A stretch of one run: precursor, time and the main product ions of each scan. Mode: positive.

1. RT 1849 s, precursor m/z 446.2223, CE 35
STRONG (over 33%): [135.065	296.737]
MEDIUM (8 to 33%): [267.148	427.404]
WEAK (up to 8%): [283.264	317.034	428.456	429.177	437.341]

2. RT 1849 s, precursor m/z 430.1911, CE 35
STRONG (over 33%): [320.949	338.963]
MEDIUM (8 to 33%): [162.931	411.465	412.902]
WEAK (up to 8%): [144.995	236.913	302.981	384.135	412.210]

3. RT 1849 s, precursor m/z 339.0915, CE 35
STRONG (over 33%): [320.186	321.086]
MEDIUM (8 to 33%): [158.962	163.034	293.189	298.128	303.353]
WEAK (up to 8%): [177.047	302.256	332.733]

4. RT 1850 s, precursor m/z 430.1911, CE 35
STRONG (over 33%): [321.029	338.973	385.132]
MEDIUM (8 to 33%): [162.919	320.377	338.320	412.669]
WEAK (up to 8%): [322.044	339.960	413.372]

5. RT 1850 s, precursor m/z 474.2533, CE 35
STRONG (over 33%): [135.098]
MEDIUM (8 to 33%): [178.197	296.694	342.406	429.302	455.309]
WEAK (up to 8%): [266.961	295.230	456.333	464.491]

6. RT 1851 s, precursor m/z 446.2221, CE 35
STRONG (over 33%): [134.993]
MEDIUM (8 to 33%): [267.101	296.315	296.917	428.527]
WEAK (up to 8%): [295.154	380.890	427.271]

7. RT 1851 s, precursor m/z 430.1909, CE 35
STRONG (over 33%): [321.103	339.089]
MEDIUM (8 to 33%): [162.985	411.365	412.266	412.902]
WEAK (up to 8%): [236.948	303.240	337.400	393.178]

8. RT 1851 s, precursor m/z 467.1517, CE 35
STRONG (over 33%): [335.144	449.291]
MEDIUM (8 to 33%): [319.337	334.168	337.072	385.176	421.151	425.868	431.319	445.108]

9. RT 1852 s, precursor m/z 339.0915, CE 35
STRONG (over 33%): [320.209	321.093]
MEDIUM (8 to 33%): [162.895	293.185	303.312	311.243]
WEAK (up to 8%): [144.971	176.897	292.092	302.187]

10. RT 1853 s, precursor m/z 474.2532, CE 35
STRONG (over 33%): [134.983]
MEDIUM (8 to 33%): [266.902	295.323	297.107	342.141	386.314	429.054	444.190	455.435	456.313]

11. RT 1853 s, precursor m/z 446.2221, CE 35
STRONG (over 33%): [135.033	296.723]
MEDIUM (8 to 33%): [266.840]
WEAK (up to 8%): [266.171	283.179	296.122	380.853	427.411	428.511	437.377]

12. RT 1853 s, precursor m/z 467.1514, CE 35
STRONG (over 33%): [335.251	384.984	421.226	448.229	449.260]
MEDIUM (8 to 33%): [319.261	337.239	425.735	431.329	458.361]

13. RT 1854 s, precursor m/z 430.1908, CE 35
STRONG (over 33%): [320.930	338.968]
MEDIUM (8 to 33%): [411.321]
WEAK (up to 8%): [144.953	162.958	236.896	302.886	384.111	412.396	413.013]

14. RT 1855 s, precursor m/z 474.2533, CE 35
STRONG (over 33%): [135.066]
MEDIUM (8 to 33%): [179.935	259.104	267.016	295.049	297.018	342.332	384.136	429.310]
WEAK (up to 8%): [266.332]

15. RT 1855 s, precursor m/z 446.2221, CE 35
STRONG (over 33%): [134.980]
MEDIUM (8 to 33%): [266.837	297.065	427.263]
WEAK (up to 8%): [277.001	428.179	429.025]

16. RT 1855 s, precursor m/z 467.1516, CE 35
STRONG (over 33%): [335.134	385.051	425.753	449.131]
MEDIUM (8 to 33%): [337.330	351.245	378.742	402.141	420.801	457.214]

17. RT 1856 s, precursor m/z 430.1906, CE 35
STRONG (over 33%): [321.006	339.048]
MEDIUM (8 to 33%): [162.870	320.392	338.380	411.356]
WEAK (up to 8%): [236.898	303.180	384.020	412.379]

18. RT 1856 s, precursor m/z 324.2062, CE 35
STRONG (over 33%): [268.157]
WEAK (up to 8%): [212.051]

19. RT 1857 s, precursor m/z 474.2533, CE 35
STRONG (over 33%): [135.075]
MEDIUM (8 to 33%): [181.097	295.254	310.142	340.272	342.216	455.832	456.543	465.377]
WEAK (up to 8%): [452.374]

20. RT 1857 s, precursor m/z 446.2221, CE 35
STRONG (over 33%): [135.061	296.786]
MEDIUM (8 to 33%): [266.296	267.011	428.333]
WEAK (up to 8%): [295.341	296.120	380.965	427.278	429.032]

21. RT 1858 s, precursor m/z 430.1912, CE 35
STRONG (over 33%): [321.039	338.905]
MEDIUM (8 to 33%): [162.942	320.273	384.211	411.402	412.186	412.870]
WEAK (up to 8%): [145.026	236.932]

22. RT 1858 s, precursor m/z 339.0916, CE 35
STRONG (over 33%): [321.077]
MEDIUM (8 to 33%): [162.971	295.091	303.207	320.144]
WEAK (up to 8%): [159.001	267.204	285.096	330.125	333.321]

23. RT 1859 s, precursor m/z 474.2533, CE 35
STRONG (over 33%): [135.060]
MEDIUM (8 to 33%): [180.098	266.968	294.840	296.826	342.155	384.196	429.281	455.418	465.123]

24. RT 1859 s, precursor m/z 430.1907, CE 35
STRONG (over 33%): [320.956	339.032]
MEDIUM (8 to 33%): [162.970	320.181	338.298]
WEAK (up to 8%): [145.042	236.878	303.027	384.251	394.652]

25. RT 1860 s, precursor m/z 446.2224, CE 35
STRONG (over 33%): [135.088	296.757]
MEDIUM (8 to 33%): [266.793	295.843	427.293	428.365]
WEAK (up to 8%): [294.926	343.418	429.007	436.749]

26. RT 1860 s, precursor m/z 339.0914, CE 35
STRONG (over 33%): [320.293	321.085]
MEDIUM (8 to 33%): [159.044	162.979	302.240]
WEAK (up to 8%): [116.988	235.052	293.091	303.249	330.040]

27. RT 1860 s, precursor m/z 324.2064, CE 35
STRONG (over 33%): [268.215]
WEAK (up to 8%): [212.100]

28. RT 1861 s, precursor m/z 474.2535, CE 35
STRONG (over 33%): [135.031]
MEDIUM (8 to 33%): [178.005	295.005	297.110	310.096	384.069	429.385	455.336	456.331	465.426]

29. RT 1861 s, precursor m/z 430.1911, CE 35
STRONG (over 33%): [321.015	338.915]
MEDIUM (8 to 33%): [162.916	320.227	411.382]
WEAK (up to 8%): [237.016	302.913	384.210	412.225	412.899]

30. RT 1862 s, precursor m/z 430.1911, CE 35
STRONG (over 33%): [320.894	338.881	385.174]
MEDIUM (8 to 33%): [412.754]
WEAK (up to 8%): [144.994	162.936	236.755	302.869	322.024	339.943]

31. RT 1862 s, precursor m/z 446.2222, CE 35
STRONG (over 33%): [135.017]
MEDIUM (8 to 33%): [266.980	428.396]
WEAK (up to 8%): [265.218	266.097	422.291	427.298	429.082]

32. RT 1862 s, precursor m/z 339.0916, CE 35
STRONG (over 33%): [320.159	321.073]
MEDIUM (8 to 33%): [159.053	162.921	293.070	303.290]
WEAK (up to 8%): [145.037	176.873	189.116	310.822]

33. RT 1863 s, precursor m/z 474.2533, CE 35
STRONG (over 33%): [135.089]
MEDIUM (8 to 33%): [267.041	295.145	296.332	305.129	310.200	342.248	429.449	456.432]
WEAK (up to 8%): [178.188]

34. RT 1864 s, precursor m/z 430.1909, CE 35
STRONG (over 33%): [321.017	339.054]
MEDIUM (8 to 33%): [163.043	320.167	338.360	412.681]
WEAK (up to 8%): [145.057	237.002	302.900	411.354]

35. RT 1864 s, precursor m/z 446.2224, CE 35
STRONG (over 33%): [135.041	296.852]
MEDIUM (8 to 33%): [266.741	296.006]
WEAK (up to 8%): [295.297	381.206	422.409	427.372]

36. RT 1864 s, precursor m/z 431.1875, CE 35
STRONG (over 33%): [320.967	338.912	385.177]
MEDIUM (8 to 33%): [412.911]
WEAK (up to 8%): [162.922	237.044	303.012	320.115	322.037	339.978]

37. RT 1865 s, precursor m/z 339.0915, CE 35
STRONG (over 33%): [320.353	321.144]
MEDIUM (8 to 33%): [163.015	303.096]
WEAK (up to 8%): [159.095	293.113	295.177	298.159	302.347	319.093]

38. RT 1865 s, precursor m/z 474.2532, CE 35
STRONG (over 33%): [135.108]
MEDIUM (8 to 33%): [177.995	266.300	267.143	295.088	296.750	342.204]
WEAK (up to 8%): [258.990	455.337	464.415]

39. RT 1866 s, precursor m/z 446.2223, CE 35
STRONG (over 33%): [135.054	296.798]
MEDIUM (8 to 33%): [266.879	295.951]
WEAK (up to 8%): [265.919	427.224	428.255	429.059]

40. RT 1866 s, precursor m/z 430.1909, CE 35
STRONG (over 33%): [320.972	338.861]
MEDIUM (8 to 33%): [162.938	320.343	412.843]
WEAK (up to 8%): [145.008	237.054	302.877	384.137]

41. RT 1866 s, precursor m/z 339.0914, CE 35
STRONG (over 33%): [320.352	321.133]
MEDIUM (8 to 33%): [163.013	293.190	302.162	303.061	319.122]
WEAK (up to 8%): [159.063	295.367	318.005]

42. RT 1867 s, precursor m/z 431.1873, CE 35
STRONG (over 33%): [320.942	338.965	385.061]
MEDIUM (8 to 33%): [162.894	320.208	338.340	339.986	412.449]
WEAK (up to 8%): [322.024	413.295]

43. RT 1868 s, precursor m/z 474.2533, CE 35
STRONG (over 33%): [135.103]
MEDIUM (8 to 33%): [258.911	266.856	295.042	342.212	455.495	456.283]
WEAK (up to 8%): [178.087	429.368	437.081]

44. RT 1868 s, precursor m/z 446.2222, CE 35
STRONG (over 33%): [135.114]
MEDIUM (8 to 33%): [296.228	296.846]
WEAK (up to 8%): [427.377	428.282	428.985]

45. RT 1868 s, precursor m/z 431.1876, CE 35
STRONG (over 33%): [320.989	338.934]
MEDIUM (8 to 33%): [162.963	320.326	385.086	413.140]
WEAK (up to 8%): [303.030	321.994	340.035	412.399]

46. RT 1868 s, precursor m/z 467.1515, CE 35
STRONG (over 33%): [335.226	385.071	449.248]
MEDIUM (8 to 33%): [319.207	351.117	376.348	379.229	406.877	439.037	448.355]

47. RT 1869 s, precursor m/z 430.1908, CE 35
STRONG (over 33%): [320.859	339.087]
MEDIUM (8 to 33%): [162.916	320.031	411.456]
WEAK (up to 8%): [144.963	236.851	303.159	356.219	384.152]

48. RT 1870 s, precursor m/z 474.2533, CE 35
STRONG (over 33%): [135.074]
MEDIUM (8 to 33%): [178.062	295.058	296.200	296.934	342.284	429.310]
WEAK (up to 8%): [385.143	438.382	465.745]

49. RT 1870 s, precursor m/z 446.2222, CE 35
STRONG (over 33%): [135.014	296.773]
MEDIUM (8 to 33%): [266.835	295.971	428.662]
WEAK (up to 8%): [266.216	277.002	295.013	427.303]

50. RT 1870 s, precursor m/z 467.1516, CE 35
STRONG (over 33%): [335.138	449.191]
MEDIUM (8 to 33%): [291.116	333.126	337.180	376.051	385.200	403.233	405.218	457.364]

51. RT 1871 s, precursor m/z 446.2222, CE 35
STRONG (over 33%): [134.996	296.696]
MEDIUM (8 to 33%): [266.803	428.855]
WEAK (up to 8%): [136.010	266.130	285.111	299.153	428.104]

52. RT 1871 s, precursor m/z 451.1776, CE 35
STRONG (over 33%): [319.204]
MEDIUM (8 to 33%): [320.348]
WEAK (up to 8%): [157.084	275.108	317.171	321.282	361.229	433.312]

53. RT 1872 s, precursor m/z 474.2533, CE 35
STRONG (over 33%): [135.010	266.790]
MEDIUM (8 to 33%): [178.094	295.118	296.034	296.829	342.172	440.203	455.329	464.713]

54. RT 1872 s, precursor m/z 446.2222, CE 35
STRONG (over 33%): [135.033	296.710]
MEDIUM (8 to 33%): [266.957	428.689]
WEAK (up to 8%): [266.172	295.125	295.737	427.251]

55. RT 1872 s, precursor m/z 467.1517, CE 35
STRONG (over 33%): [335.236	449.339]
MEDIUM (8 to 33%): [281.188	319.235	351.139	375.843	421.484	431.149	444.650	448.248]

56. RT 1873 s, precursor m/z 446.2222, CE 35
STRONG (over 33%): [135.004	296.680]
MEDIUM (8 to 33%): [266.841	429.126]
WEAK (up to 8%): [136.046	266.210	285.139	297.957	299.267	428.272]

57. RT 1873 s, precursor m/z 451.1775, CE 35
STRONG (over 33%): [319.199]
MEDIUM (8 to 33%): [320.255	321.294]
WEAK (up to 8%): [157.103	317.239	361.351	375.239	403.324	409.197	433.239]

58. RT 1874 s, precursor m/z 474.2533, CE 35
STRONG (over 33%): [135.093]
MEDIUM (8 to 33%): [178.129	267.043	295.294	296.948	342.400	455.276	464.568]
WEAK (up to 8%): [428.247	456.221]

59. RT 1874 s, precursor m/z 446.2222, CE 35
STRONG (over 33%): [135.076	296.815]
MEDIUM (8 to 33%): [266.978	296.012	427.243]
WEAK (up to 8%): [295.184	381.035	427.934	436.344	437.290]

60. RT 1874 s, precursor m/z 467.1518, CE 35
STRONG (over 33%): [449.349]
MEDIUM (8 to 33%): [295.053	301.157	316.878	318.983	335.160	337.150	421.415	431.148	448.412]

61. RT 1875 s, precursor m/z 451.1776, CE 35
STRONG (over 33%): [319.183]
MEDIUM (8 to 33%): [317.224	320.243	321.217]
WEAK (up to 8%): [157.033	275.252	303.071	361.254	375.206	433.267]

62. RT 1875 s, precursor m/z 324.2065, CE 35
STRONG (over 33%): [268.193]
WEAK (up to 8%): [212.168]

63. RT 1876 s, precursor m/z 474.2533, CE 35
STRONG (over 33%): [135.080	266.898]
MEDIUM (8 to 33%): [178.113	258.918	295.101	409.423	455.458	456.300]
WEAK (up to 8%): [310.228	342.323]

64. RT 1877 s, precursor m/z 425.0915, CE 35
STRONG (over 33%): [388.977	407.310]
MEDIUM (8 to 33%): [231.018	248.905	303.161	379.229	381.345	406.073	406.679	416.386]

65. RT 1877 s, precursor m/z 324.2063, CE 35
STRONG (over 33%): [268.177]
WEAK (up to 8%): [212.157]

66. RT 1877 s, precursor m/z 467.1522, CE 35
STRONG (over 33%): [337.089	449.154]
MEDIUM (8 to 33%): [259.111	291.049	294.736	317.180	327.332	335.199	421.184	458.405]

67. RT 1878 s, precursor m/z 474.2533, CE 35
STRONG (over 33%): [134.937]
MEDIUM (8 to 33%): [259.048	296.881	312.201	342.270	428.340	455.332	456.256	464.730	465.423]

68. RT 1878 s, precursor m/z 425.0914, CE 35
STRONG (over 33%): [303.007	389.198	407.240]
MEDIUM (8 to 33%): [249.058	269.052	361.194	379.121	383.720	406.295	415.419]

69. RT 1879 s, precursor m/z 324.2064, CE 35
STRONG (over 33%): [268.184]
WEAK (up to 8%): [212.083]

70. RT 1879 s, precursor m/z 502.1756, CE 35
STRONG (over 33%): [389.032	406.912	424.900]
MEDIUM (8 to 33%): [231.016	248.874	273.161	290.870	303.017	321.043]
WEAK (up to 8%): [483.343]

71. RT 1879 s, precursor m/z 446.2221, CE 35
STRONG (over 33%): [134.959	296.814]
MEDIUM (8 to 33%): [295.737	387.240	427.235	428.522]
WEAK (up to 8%): [277.301	356.183	427.857	437.220]

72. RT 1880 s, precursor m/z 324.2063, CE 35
STRONG (over 33%): [268.192]
WEAK (up to 8%): [212.232]

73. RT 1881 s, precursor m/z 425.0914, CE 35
STRONG (over 33%): [407.044]
MEDIUM (8 to 33%): [231.124	248.741	303.051	361.315	365.224	378.962	389.224	416.427]
WEAK (up to 8%): [328.082]

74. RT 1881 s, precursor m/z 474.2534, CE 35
STRONG (over 33%): [135.036	427.931	455.853]
MEDIUM (8 to 33%): [177.976	183.230	310.299	385.980	430.308	442.214	465.756]

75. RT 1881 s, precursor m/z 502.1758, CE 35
STRONG (over 33%): [231.020	389.064	407.058	424.290	425.047]
MEDIUM (8 to 33%): [248.994	291.034	303.074	326.172	406.269]

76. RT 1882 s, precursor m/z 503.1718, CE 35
STRONG (over 33%): [231.051	389.103	407.015	424.967]
MEDIUM (8 to 33%): [249.103	290.978	406.375	424.298	426.060	485.336]

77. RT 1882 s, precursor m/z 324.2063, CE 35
STRONG (over 33%): [268.180]
WEAK (up to 8%): [212.141]

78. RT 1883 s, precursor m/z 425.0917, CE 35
STRONG (over 33%): [303.070	389.247	407.277]
MEDIUM (8 to 33%): [231.181	233.109	235.138	249.012	379.224	381.222	388.452]

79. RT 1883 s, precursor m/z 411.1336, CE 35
STRONG (over 33%): [281.110]
MEDIUM (8 to 33%): [263.174]
WEAK (up to 8%): [177.112	186.987	335.229	393.284]

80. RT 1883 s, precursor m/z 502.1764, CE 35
STRONG (over 33%): [389.031	406.990	424.875]
MEDIUM (8 to 33%): [230.957	249.026	273.090	291.038	302.960	370.037	483.335]

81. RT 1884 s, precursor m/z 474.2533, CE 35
STRONG (over 33%): [134.996	344.116	447.530	456.056	464.084	465.242]
MEDIUM (8 to 33%): [367.387	393.232	428.145	453.268]

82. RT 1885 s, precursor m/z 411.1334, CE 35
STRONG (over 33%): [281.031]
MEDIUM (8 to 33%): [263.108]
WEAK (up to 8%): [177.083	187.012	245.002	393.217]

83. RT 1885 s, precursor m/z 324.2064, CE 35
STRONG (over 33%): [268.183]
WEAK (up to 8%): [212.163]

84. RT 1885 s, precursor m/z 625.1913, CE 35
STRONG (over 33%): [301.131	463.294]
MEDIUM (8 to 33%): [607.460]
WEAK (up to 8%): [211.059	337.164	461.921	494.323	580.137	581.507	606.830]

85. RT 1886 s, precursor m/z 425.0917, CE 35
STRONG (over 33%): [235.234	407.284]
MEDIUM (8 to 33%): [245.230	251.121	293.319	303.270	400.067	401.979	406.498	416.217]

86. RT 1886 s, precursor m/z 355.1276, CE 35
STRONG (over 33%): [337.195]
WEAK (up to 8%): [165.090	183.097]

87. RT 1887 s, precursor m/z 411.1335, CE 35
STRONG (over 33%): [281.063]
MEDIUM (8 to 33%): [263.191]
WEAK (up to 8%): [177.060	244.944	393.325]

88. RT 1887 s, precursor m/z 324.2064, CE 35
STRONG (over 33%): [268.161]
WEAK (up to 8%): [212.142]

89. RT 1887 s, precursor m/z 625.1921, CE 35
STRONG (over 33%): [301.168	463.187]
MEDIUM (8 to 33%): [211.031	300.127	606.580	607.538]
WEAK (up to 8%): [495.283	505.586	549.510	581.421]

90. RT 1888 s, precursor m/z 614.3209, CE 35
STRONG (over 33%): [334.083	451.426	457.842	523.411	532.081	595.389	596.136	597.603]
MEDIUM (8 to 33%): [383.677	434.434]

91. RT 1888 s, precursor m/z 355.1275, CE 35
STRONG (over 33%): [337.166]
WEAK (up to 8%): [183.089	314.103	319.175	326.381]

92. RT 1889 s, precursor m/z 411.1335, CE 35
STRONG (over 33%): [281.170]
MEDIUM (8 to 33%): [263.189	280.320]
WEAK (up to 8%): [177.061	245.137	393.225]

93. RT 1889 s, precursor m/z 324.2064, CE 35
STRONG (over 33%): [268.212]
WEAK (up to 8%): [212.183]

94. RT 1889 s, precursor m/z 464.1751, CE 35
STRONG (over 33%): [329.178]
MEDIUM (8 to 33%): [177.046	249.194	258.960	279.027	295.053	312.212	314.924	330.325	445.309]

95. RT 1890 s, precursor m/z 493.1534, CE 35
STRONG (over 33%): [247.191	311.135	312.056	313.179	331.014	345.250	448.753	449.358	474.213	475.224]

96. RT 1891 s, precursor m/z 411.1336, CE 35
STRONG (over 33%): [281.118]
MEDIUM (8 to 33%): [263.046	280.249]
WEAK (up to 8%): [177.083	393.344]

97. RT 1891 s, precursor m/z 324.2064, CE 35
STRONG (over 33%): [268.189]
WEAK (up to 8%): [212.182]

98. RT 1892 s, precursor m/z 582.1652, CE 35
STRONG (over 33%): [207.169	231.051	249.095	353.054	389.033]
MEDIUM (8 to 33%): [189.089	335.047	406.307	407.179	563.282]

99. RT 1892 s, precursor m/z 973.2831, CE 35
STRONG (over 33%): [469.252	487.258	811.350	843.388]
MEDIUM (8 to 33%): [339.219	631.370	649.270	793.345	810.414	955.311]

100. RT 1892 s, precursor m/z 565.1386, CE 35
STRONG (over 33%): [431.194	449.326	546.276	547.179]
MEDIUM (8 to 33%): [402.287	403.172	418.047	435.322	496.531	519.521]

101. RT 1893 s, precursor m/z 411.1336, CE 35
STRONG (over 33%): [281.046]
MEDIUM (8 to 33%): [262.996]
WEAK (up to 8%): [177.087	393.360]

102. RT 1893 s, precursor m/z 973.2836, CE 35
STRONG (over 33%): [339.213	469.232	487.304	811.256	843.297]
MEDIUM (8 to 33%): [468.329	631.305	649.283	793.278	955.245]

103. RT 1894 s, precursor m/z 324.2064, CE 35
STRONG (over 33%): [268.185]
WEAK (up to 8%): [212.057]

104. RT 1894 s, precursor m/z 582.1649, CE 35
STRONG (over 33%): [207.095	231.034	249.043	353.026	389.231]
MEDIUM (8 to 33%): [189.024	335.008	370.942	407.232	442.129]

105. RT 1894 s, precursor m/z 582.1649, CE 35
STRONG (over 33%): [207.088	231.026	249.019	353.057	388.950	407.150]
MEDIUM (8 to 33%): [189.056	335.172	371.036	406.303]

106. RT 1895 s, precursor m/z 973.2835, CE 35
STRONG (over 33%): [339.264	469.074	811.339	843.457]
MEDIUM (8 to 33%): [487.172	649.242	793.383	810.323	842.736	955.419]

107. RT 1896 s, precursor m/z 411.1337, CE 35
STRONG (over 33%): [281.107]
MEDIUM (8 to 33%): [263.056]
WEAK (up to 8%): [177.119	244.967	280.235	393.323]

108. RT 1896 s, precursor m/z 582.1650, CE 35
STRONG (over 33%): [207.068	231.056	249.042	353.089	389.045]
MEDIUM (8 to 33%): [189.088	406.415	407.177	442.272	563.249]

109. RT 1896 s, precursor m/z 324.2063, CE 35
STRONG (over 33%): [268.193]
WEAK (up to 8%): [212.091]

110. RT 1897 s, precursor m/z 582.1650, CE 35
STRONG (over 33%): [207.073	231.029	249.060	353.077	388.999]
MEDIUM (8 to 33%): [189.088	335.211	354.143	406.995	424.801]

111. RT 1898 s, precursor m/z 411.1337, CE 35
STRONG (over 33%): [281.144]
MEDIUM (8 to 33%): [263.022]
WEAK (up to 8%): [176.970	335.222	393.293]

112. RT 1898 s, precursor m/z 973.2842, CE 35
STRONG (over 33%): [339.188	469.243	487.206	649.201	811.122	843.490]
MEDIUM (8 to 33%): [486.280	793.366	842.757	955.288]

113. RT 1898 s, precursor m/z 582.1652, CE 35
STRONG (over 33%): [207.013	231.078	249.083	353.050	389.085	407.052]
MEDIUM (8 to 33%): [189.054	273.172	442.070	563.324]

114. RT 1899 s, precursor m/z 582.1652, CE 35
STRONG (over 33%): [207.072	231.026	249.074	353.003	389.023]
MEDIUM (8 to 33%): [188.999	317.127	335.165	371.049	406.988]

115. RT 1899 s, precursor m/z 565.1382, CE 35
STRONG (over 33%): [431.235	449.313	528.307	546.603	547.505]
MEDIUM (8 to 33%): [371.140	443.111	461.273	467.448	476.474]

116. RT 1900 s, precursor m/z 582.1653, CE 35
STRONG (over 33%): [207.028	231.061	249.050	353.189	388.999]
MEDIUM (8 to 33%): [188.995	335.086	406.051	407.097	442.062]

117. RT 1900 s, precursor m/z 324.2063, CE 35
STRONG (over 33%): [268.188]
WEAK (up to 8%): [212.102]

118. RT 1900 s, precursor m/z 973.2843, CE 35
STRONG (over 33%): [469.247	811.170	843.344]
MEDIUM (8 to 33%): [339.172	487.162	631.239	649.271	793.252	955.346]
WEAK (up to 8%): [468.143]

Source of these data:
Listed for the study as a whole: Petroselinum crispum, blank sample
Instrument: LTQ-FT (Thermo Fisher Scientific)
Sample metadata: treatment: cultivation shelf grown, 15N labeled; cultivar: Paramount; organism: Petroselinum crispum; tissue: root
Study: LC-MS analysis of parsley
Repository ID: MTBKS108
